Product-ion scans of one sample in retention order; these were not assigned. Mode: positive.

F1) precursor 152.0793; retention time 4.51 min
(101.029 233);(108.038 128);(110.979 150);(113.020 183);(123.044 216);(127.917 94);(129.064 999);(130.059 322);(137.995 178);(138.064 255);(139.031 228);(142.028 144);(144.017 122);(150.081 178)

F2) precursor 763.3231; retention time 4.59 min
(180.103 207);(297.129 176);(299.139 999);(300.141 289);(301.156 314);(303.159 168);(464.217 492);(465.244 125);(475.171 583);(583.257 166);(584.256 215);(760.285 140);(761.291 219);(763.328 304)

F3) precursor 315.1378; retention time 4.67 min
(120.078 161);(124.078 134);(138.093 129);(149.057 317);(166.084 129);(178.056 138);(180.104 999);(181.105 105);(222.042 243);(240.056 704);(258.066 271);(301.152 340);(303.172 183);(304.174 118)

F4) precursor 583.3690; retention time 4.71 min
(195.963 181);(199.021 393);(217.029 191);(228.192 202);(297.125 999);(298.127 373);(331.163 249);(343.068 197);(343.166 279);(344.166 191);(357.304 186);(389.164 181);(462.209 181);(499.215 191)

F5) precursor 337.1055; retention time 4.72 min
(93.069 43);(120.079 57);(180.103 325);(183.062 47);(215.109 66);(236.060 43);(258.060 69);(267.058 52);(291.969 52);(302.160 38);(307.048 43);(315.070 62);(315.137 92);(337.104 999)

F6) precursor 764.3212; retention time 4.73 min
(178.086 59);(180.101 346);(226.109 99);(297.126 197);(299.138 999);(300.142 247);(301.155 136);(303.169 181);(464.222 435);(465.221 89);(475.173 987);(476.177 329);(640.248 187);(641.253 92)

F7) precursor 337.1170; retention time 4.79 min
(85.027 565);(183.102 521);(239.949 565);(240.052 543);(247.090 804);(256.020 587);(258.158 630);(289.995 565);(306.145 869);(315.128 608);(322.145 673);(333.162 608);(335.185 825);(335.217 999)

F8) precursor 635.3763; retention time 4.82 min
(199.022 98);(210.902 59);(212.890 77);(217.042 70);(459.348 300);(460.353 167);(461.342 66);(491.108 59);(573.121 61);(592.102 75);(605.187 59);(631.283 59);(632.277 71);(635.383 999)

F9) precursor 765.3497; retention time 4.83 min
(180.102 235);(297.121 110);(299.139 999);(300.143 264);(303.164 115);(464.215 281);(465.220 145);(475.172 802);(476.175 323);(477.178 94);(589.307 94);(640.247 247);(763.316 99);(765.340 293)

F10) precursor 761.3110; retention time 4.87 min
(180.104 249);(239.119 85);(271.148 107);(297.125 265);(299.139 999);(300.144 203);(301.149 109);(462.213 93);(464.216 196);(475.174 910);(476.178 173);(583.260 209);(640.254 128);(641.252 92)

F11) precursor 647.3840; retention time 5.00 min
(137.099 126);(177.163 111);(191.152 108);(214.127 120);(231.976 108);(272.819 101);(306.891 101);(453.333 999);(454.343 532);(503.989 108);(507.698 126);(605.020 108);(644.008 105);(647.385 649)

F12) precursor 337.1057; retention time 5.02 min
(133.978 41);(137.867 52);(156.040 45);(196.062 49);(208.076 57);(216.946 34);(222.041 49);(241.020 39);(258.808 45);(265.135 84);(284.030 45);(310.899 39);(311.999 54);(337.111 999)

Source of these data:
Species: Homo sapiens
Instrument: impact
Sample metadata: time: day 12; extract: ethanol-water (9:1); material: feces; clinical group: healthy; method: C18 reverse phase, ESI positive, Maxis Impact HD
Project: Malawi Legume Study
Tags: Stool, metabolomics
Repository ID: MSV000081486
